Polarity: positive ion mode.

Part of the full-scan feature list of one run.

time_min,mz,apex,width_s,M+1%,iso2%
0.50,186.971,2.2e2,6,-,-
0.73,686.807,2.1e2,3,57,81
0.74,112.005,5.1e2,6,-,-
0.74,200.935,4.8e2,4,-,-
0.74,110.260,3.2e2,5,-,-
0.74,128.019,2.5e2,6,-,-
0.74,458.844,1.6e3,4,24,25
0.74,198.930,1.5e3,5,-,-
0.74,474.824,1.0e3,4,13,-
0.74,344.867,9.5e2,5,7,-
0.74,125.981,8.5e2,6,-,-
0.74,442.869,8.3e2,5,37,39
0.74,588.804,8.2e2,4,32,35
0.74,328.890,7.9e2,5,21,23
0.74,572.826,7.7e2,5,39,43
0.74,199.938,5.3e2,5,-,-
0.74,111.010,4.9e2,6,-,-
0.74,200.933,4.5e2,6,-,-
0.74,184.958,4.0e2,5,-,-
0.74,604.785,3.6e2,4,-,-
0.74,556.849,3.4e2,4,55,67
0.74,398.898,3.2e2,5,43,64
0.74,702.782,3.0e2,4,58,62
0.74,414.874,3.0e2,5,32,-
0.74,200.973,2.7e2,4,-,-
0.74,312.914,2.6e2,6,34,-
0.74,216.946,2.6e2,5,-,-
0.74,110.314,2.4e2,4,-,-
0.75,214.907,1.5e3,4,-,-
0.75,109.999,1.1e3,5,-,-
0.75,182.957,9.6e2,5,-,-
0.75,223.984,8.4e2,6,-,-
0.75,183.960,3.7e2,5,-,-
0.75,225.984,3.2e2,6,-,-
0.75,224.987,3.2e2,5,-,-
0.75,146.163,3.2e2,5,-,-
0.75,239.963,2.9e2,6,23,-
0.75,151.035,2.5e2,6,-,-
0.79,320.859,1.6e3,3,-,-
0.79,236.901,2.6e2,2,-,-
0.80,550.755,7.3e2,2,-,-
0.80,322.860,6.7e2,2,-,-
0.80,338.838,5.2e2,2,-,-
0.80,756.650,2.6e2,4,-,-
0.80,552.757,2.4e2,2,-,-
0.80,122.921,1.1e3,2,-,-
0.80,488.785,5.5e2,2,-,-
0.80,124.921,2.4e2,2,-,-
0.83,139.912,1.3e3,3,-,-
0.83,240.861,1.1e3,4,-,-
0.83,644.665,6.1e2,4,-,-
0.83,543.714,5.2e2,4,-,-
0.83,442.760,5.2e2,4,-,-
0.83,606.700,4.6e2,3,-,-
0.83,745.617,3.9e2,4,-,-
0.83,646.663,3.9e2,4,-,-
0.83,707.652,3.7e2,2,-,-
0.83,747.619,2.7e2,4,-,-
0.83,545.710,2.6e2,4,-,-
0.83,141.912,2.5e2,3,-,-
0.83,808.604,2.4e2,2,-,-
0.83,691.679,2.1e2,3,-,-
0.83,343.811,2.1e2,3,-,-
0.84,130.047,4.8e2,11,-,-
0.85,104.100,8.7e2,10,-,-
0.85,148.057,3.9e2,11,-,-
0.86,219.023,2.2e2,6,-,-
0.86,147.074,2.2e2,12,-,-
0.88,455.107,9.7e2,3,19,12
0.89,353.078,3.5e2,3,15,-
0.91,482.023,2.2e2,3,-,-
0.91,381.065,2.8e3,5,-,-
0.91,383.071,4.8e2,4,-,-
0.91,365.098,2.2e2,5,-,-
0.92,513.958,1.6e3,4,19,34
0.92,543.122,6.8e2,6,23,16
0.92,263.010,5.4e2,6,10,13
0.92,499.948,3.7e2,3,-,-
0.96,308.083,9.1e2,5,18,9
0.96,277.029,2.3e2,4,-,-
0.98,396.046,1.3e3,6,20,23
0.98,476.001,9.0e2,6,19,26
0.98,358.091,8.8e2,4,18,14
0.98,196.041,8.5e2,6,11,14
0.98,116.068,4.8e2,8,8,-
0.98,585.101,3.6e2,3,31,20
0.98,968.971,3.5e2,3,34,81
0.98,836.082,3.4e2,4,32,55
0.98,818.111,3.0e2,5,-,-
0.98,802.131,2.2e2,6,46,-
1.01,493.968,2.4e2,8,28,59
1.16,231.971,2.8e2,11,18,55
1.18,324.964,4.8e2,5,-,-
1.18,326.961,2.4e2,5,-,-
1.24,141.957,2.5e2,30,12,-
1.24,177.037,2.2e2,5,-,-
1.28,184.983,2.4e2,56,-,-
1.30,479.954,3.1e2,4,-,-
1.30,118.084,2.7e2,4,-,-
1.31,348.064,3.6e2,3,-,-
1.45,308.078,2.1e3,10,-,-
1.45,309.088,5.3e2,9,-,-
1.45,143.957,3.8e2,62,-,-
1.45,310.083,3.0e2,8,15,-
1.45,179.046,2.2e2,9,13,-
1.48,289.975,2.7e2,11,15,-
1.50,440.974,2.7e2,7,19,44
1.55,685.993,2.2e2,9,31,58
1.58,491.967,3.4e2,8,25,-
1.58,494.968,2.4e2,8,-,-
1.60,196.043,4.6e2,8,-,-
1.60,358.093,3.5e2,7,23,14
1.61,493.966,1.1e3,8,-,-
1.61,495.964,5.9e2,8,24,28
1.61,411.004,2.5e2,10,-,-
1.66,215.957,2.5e2,9,-,-
1.67,215.954,2.5e2,13,-,-
1.69,256.971,3.9e2,14,-,-
1.71,254.985,5.2e2,16,14,-
1.71,213.960,5.1e2,14,-,-
1.71,228.963,2.1e2,14,-,-
1.73,141.958,2.2e2,34,-,-
1.78,332.127,3.8e2,3,15,-
1.85,215.975,2.6e2,6,-,-
1.91,132.099,4.0e2,5,12,-
1.93,268.099,2.7e2,3,-,-
2.06,115.963,2.6e2,23,-,-
2.16,240.460,4.6e2,5,-,-
2.16,377.925,3.2e2,5,-,-
2.17,338.916,1.9e3,4,-,-
2.17,141.993,1.5e3,5,-,-
2.17,384.924,1.3e3,6,12,53
2.17,142.289,7.4e2,3,-,-
2.17,142.351,6.7e2,5,13,-
2.17,382.926,5.9e2,6,28,-
2.17,112.012,5.9e2,6,-,-
2.17,292.936,3.9e2,4,-,-
2.17,142.865,3.7e2,4,-,-
2.17,144.004,3.7e2,5,-,-
2.17,401.918,3.6e2,5,10,50
2.17,239.461,3.5e2,5,-,-
2.17,342.918,2.8e2,5,-,-
2.17,472.922,2.6e2,5,-,-
2.17,336.922,2.5e2,5,-,-
2.17,241.459,2.4e2,5,-,-
2.17,143.109,2.2e2,4,-,-
2.17,374.898,2.2e2,6,-,-
2.17,340.917,1.1e3,5,-,-
2.17,381.918,8.2e2,6,-,-
2.17,143.008,4.5e2,5,-,-
2.17,142.766,3.8e2,4,-,-
2.17,124.980,3.4e2,5,-,-
2.17,479.923,2.4e2,5,16,56
2.17,339.926,2.2e2,6,-,-
2.17,142.522,2.2e2,4,-,-
2.19,243.929,6.3e2,8,-,-
2.19,245.926,4.7e2,7,-,-
2.22,145.954,2.4e2,48,9,-
2.28,146.061,2.1e2,7,-,-
2.33,226.066,3.9e2,4,17,-
2.49,166.080,7.8e2,4,-,-
2.49,120.078,5.0e2,4,15,-
2.50,240.040,1.3e3,2,-,-
2.50,241.047,2.7e2,3,-,-
2.58,384.108,2.8e2,3,18,-
2.79,536.015,3.7e2,4,23,54
2.79,192.139,2.2e2,3,-,-
2.85,319.131,2.8e2,3,17,-
2.85,335.104,2.3e2,3,-,-
2.91,287.996,2.4e2,4,-,-
2.91,246.971,2.1e2,4,-,-
3.00,485.110,3.0e2,3,-,-
3.04,479.968,9.9e2,5,-,-
3.04,342.096,6.7e2,4,19,14
3.04,324.087,6.5e2,4,21,18
3.04,475.972,2.5e2,5,-,-
3.04,481.967,2.5e2,5,23,23
3.04,395.009,2.5e2,5,31,17
3.04,536.120,2.4e2,3,27,-
3.05,477.970,1.7e3,5,-,-
3.05,180.047,6.1e2,4,-,-
3.05,162.038,3.8e2,4,11,13
3.05,132.046,2.2e2,4,-,-
3.07,802.113,5.0e2,3,32,-
3.14,188.067,3.7e2,3,16,-
3.14,205.094,2.4e2,3,-,-
3.21,143.957,2.4e2,14,-,-
3.24,100.506,2.9e2,15,-,-
3.31,234.094,4.1e2,4,-,-
3.32,550.028,1.2e3,4,-,-
3.32,552.025,6.6e2,4,25,24
3.32,1043.139,4.5e2,2,-,-
3.32,907.264,4.4e2,2,-,-
3.32,548.028,4.4e2,4,28,-
3.32,308.023,3.2e2,4,15,50
3.32,1045.132,3.1e2,3,43,34
3.32,414.148,2.6e3,3,-,-
3.32,415.159,7.2e2,3,-,-
3.32,253.106,4.6e2,3,-,-
3.32,381.133,4.3e2,3,21,-
3.32,416.152,4.0e2,3,-,-
3.32,254.101,3.4e2,3,13,-
3.32,203.124,2.7e2,4,-,-
3.32,184.112,2.3e2,3,-,-
3.32,467.063,2.3e2,4,30,19
3.33,470.076,2.3e2,4,-,-
3.34,207.055,4.8e2,4,17,-
3.34,369.105,2.8e2,4,25,-
3.35,504.980,5.7e2,4,20,52
3.35,130.062,4.9e2,3,15,-
3.42,249.081,2.8e2,4,-,-
3.63,115.963,3.3e2,89,-,-
3.63,143.958,2.3e2,88,-,-
3.68,741.213,4.3e3,3,37,11
3.68,595.156,1.5e3,3,34,9
3.68,433.105,1.1e3,3,18,6
3.68,197.048,3.6e2,3,8,-
3.68,797.137,3.1e2,3,39,46
3.82,330.024,6.2e2,3,20,52
3.87,399.113,8.5e2,3,24,-
3.87,534.989,8.2e2,3,23,57
3.87,160.071,7.9e2,3,16,-
3.87,237.064,6.2e2,3,-,-
3.87,319.137,3.4e2,2,-,-
3.94,207.135,4.2e2,3,18,-
4.08,382.137,2.8e2,3,-,-
4.10,172.093,2.6e2,3,-,-
4.13,709.044,3.2e2,3,-,-
4.14,193.042,1.1e3,3,18,3
4.14,380.018,3.6e2,3,-,-
4.14,231.971,2.4e2,4,10,45
4.14,424.008,2.4e2,3,-,-
4.19,235.542,6.8e2,2,-,-
4.19,235.619,5.2e2,2,-,-
4.20,595.152,4.7e3,3,33,9
4.20,433.105,6.0e2,3,28,-
4.21,379.047,3.1e2,4,-,-
4.40,382.128,2.7e3,3,42,15
4.49,207.135,3.4e2,3,17,-
4.53,347.163,2.8e2,3,23,-
4.54,1213.247,2.2e2,2,61,49
4.55,579.155,6.1e3,3,39,-
4.55,434.110,9.2e2,3,24,-
4.55,530.052,5.6e2,3,28,-
4.55,676.109,3.9e2,3,34,49
4.55,571.078,2.3e2,3,25,44
4.59,503.182,2.1e2,3,24,-
4.72,346.992,4.0e2,4,-,-
4.74,355.110,2.5e2,3,-,-
4.82,805.120,3.4e2,3,-,-
4.83,1077.151,2.2e3,4,48,53
4.83,208.066,1.1e3,5,-,-
4.83,225.068,1.1e3,5,-,-
4.83,1075.150,8.1e2,4,56,-
4.83,341.077,7.1e2,4,21,-
4.83,1417.230,6.7e2,4,-,-
4.83,703.138,6.7e2,4,35,17
4.83,323.068,5.6e2,3,23,-
4.83,207.978,4.4e2,3,-,-
4.83,1419.229,3.8e2,3,55,30
4.83,319.021,3.6e2,3,24,-
4.83,681.158,3.2e2,3,37,-
4.83,207.685,2.7e2,3,-,-
4.83,373.069,2.6e2,3,18,-
4.83,1415.234,2.5e2,3,72,-
4.83,695.136,2.4e2,3,-,-
4.84,647.114,1.4e3,3,34,11
4.84,340.068,1.2e3,5,-,-
4.84,207.402,1.0e3,2,-,-
4.84,735.077,9.0e2,4,-,-
4.84,207.475,8.0e2,3,-,-
4.84,339.063,5.9e2,3,-,-
4.84,175.034,4.9e2,4,14,-
4.84,1070.152,3.2e2,3,65,32
4.85,394.035,6.6e2,6,-,-
4.85,438.024,4.8e2,9,-,-
4.85,353.010,4.0e2,6,17,40
4.85,395.026,2.5e2,4,-,-
4.85,440.020,2.2e2,9,26,-
4.86,396.031,3.0e2,6,-,-
4.87,231.972,3.2e2,10,-,-
4.89,182.186,3.9e2,4,15,-
4.89,561.152,2.2e2,4,30,-
4.91,358.105,4.9e2,3,19,-
4.91,737.074,6.0e3,3,35,47
4.91,207.048,2.0e3,4,-,-
4.91,396.996,1.6e3,4,-,-
4.91,735.075,1.3e3,3,44,-
4.91,363.060,7.9e2,3,19,-
4.91,730.073,7.8e2,3,49,23
4.91,398.995,7.1e2,5,23,20
4.91,379.036,5.2e2,3,23,11
4.91,703.137,3.9e2,3,-,-
4.91,734.070,3.9e2,3,-,-
4.91,207.477,3.5e2,3,39,-
4.91,395.001,3.5e2,5,-,-
4.91,436.008,3.4e2,4,29,-
4.91,531.021,3.4e2,3,23,44
4.91,435.016,2.2e2,5,-,-
4.92,690.188,3.6e2,3,38,-
4.92,398.004,3.0e2,4,-,-
4.94,350.107,1.3e3,3,24,11
4.94,178.029,9.7e2,3,-,-
4.94,574.025,8.4e2,3,30,54
4.94,114.033,6.5e2,4,12,10
4.94,160.040,3.4e2,3,-,-
5.01,469.117,4.6e2,3,21,19
5.01,485.113,2.4e2,5,26,-
5.23,520.020,3.6e2,3,24,56
5.37,575.165,3.8e2,3,31,-
5.43,115.963,3.6e2,380,-,-
5.81,192.047,2.4e2,3,-,-
5.97,534.034,6.4e2,3,25,56
5.97,236.108,5.0e2,3,11,9
5.97,325.101,3.5e2,4,23,-
5.97,355.110,2.9e2,4,24,-
5.97,454.077,2.1e2,3,-,-
5.98,398.161,2.3e2,4,-,-
6.23,342.258,2.4e2,3,-,-
6.32,397.035,4.9e2,3,22,42
6.33,543.198,3.7e2,4,27,10
6.33,525.187,3.4e2,3,28,-
6.33,599.121,2.1e2,4,34,44
6.57,397.036,2.3e2,4,17,39
7.10,163.035,3.9e2,4,-,-
7.32,226.175,2.4e2,5,-,-
7.46,277.234,2.8e2,5,25,-
7.47,220.164,4.7e2,5,-,-
7.47,221.172,2.4e2,5,-,-
7.53,220.078,3.1e2,6,14,11
8.01,521.108,2.3e2,10,28,43
8.19,477.218,1.9e3,13,38,43
8.30,234.090,9.4e2,11,-,-
9.25,288.283,2.5e2,24,24,-
10.60,100.506,4.8e2,542,-,-
10.96,456.668,3.3e2,35,28,-
11.20,520.333,2.1e2,22,-,-
11.88,496.333,2.3e2,31,37,-
12.08,849.446,2.4e2,36,-,-
12.15,657.220,5.9e2,29,59,38
12.15,675.227,3.1e2,29,42,27
12.16,673.238,4.5e2,9,51,-
12.19,111.016,5.4e2,46,-,-
12.19,112.014,2.2e2,11,-,-
12.21,689.260,2.5e2,19,-,-
12.37,847.468,2.2e2,27,48,-
12.39,441.200,2.3e2,28,47,-
12.48,689.251,2.2e2,7,48,-
12.53,658.227,2.5e2,12,-,-
12.67,529.347,3.1e2,26,-,-
12.69,149.022,2.3e2,30,-,-
12.77,614.408,2.2e2,79,-,-
12.80,613.405,5.0e2,39,-,-
12.80,817.466,2.5e2,24,-,-
12.82,757.445,3.8e2,25,-,-
12.82,842.515,2.3e2,17,-,-
12.83,828.503,8.4e2,22,-,-
12.83,775.457,3.6e2,6,-,-
12.83,759.458,3.6e2,25,51,23
12.83,830.481,3.2e2,23,-,-
12.83,824.507,2.1e2,26,57,-
12.84,833.456,8.2e2,22,52,23
12.84,849.429,3.5e2,18,53,41
12.84,741.451,2.6e2,24,68,65
12.84,499.336,2.2e2,22,43,-
12.84,659.374,2.1e2,15,-,-
12.85,677.383,2.8e2,24,48,-
12.85,829.486,7.2e2,19,-,-
13.01,815.447,3.4e2,16,-,-
13.03,831.446,2.8e2,18,-,-
13.09,597.407,3.9e2,28,44,-
13.10,595.391,2.4e2,30,-,-
13.11,831.461,3.5e2,11,50,-
13.11,856.533,2.8e2,11,60,27
13.12,515.331,4.6e2,18,39,-
13.12,629.433,3.5e2,24,-,-
13.12,849.455,3.4e2,3,-,-
13.12,775.454,3.3e2,25,54,-
13.12,659.374,2.3e2,4,39,-
13.12,842.519,7.5e2,11,53,-
13.13,847.474,9.7e2,19,48,-
13.13,863.444,2.5e2,18,50,-
13.14,547.359,3.1e2,20,-,-
13.14,789.472,2.4e2,20,51,-
13.26,655.270,5.2e2,29,59,-
13.27,638.265,2.2e2,12,-,-
13.28,640.279,3.6e2,34,43,-
13.33,657.284,5.4e2,41,41,-
13.34,432.195,2.6e2,22,54,-
13.38,673.280,3.0e2,31,47,-
13.43,595.394,3.3e2,19,43,-
13.44,639.274,7.4e2,38,-,-
13.44,627.422,6.5e2,19,41,-
13.44,689.276,2.5e2,28,-,-
13.45,448.207,6.4e2,17,55,-
13.45,449.207,3.8e2,17,49,-
13.45,659.441,2.5e2,18,-,-
13.50,470.204,3.3e2,19,54,-
13.52,559.393,3.0e2,18,45,-
13.54,541.383,4.2e2,20,-,-
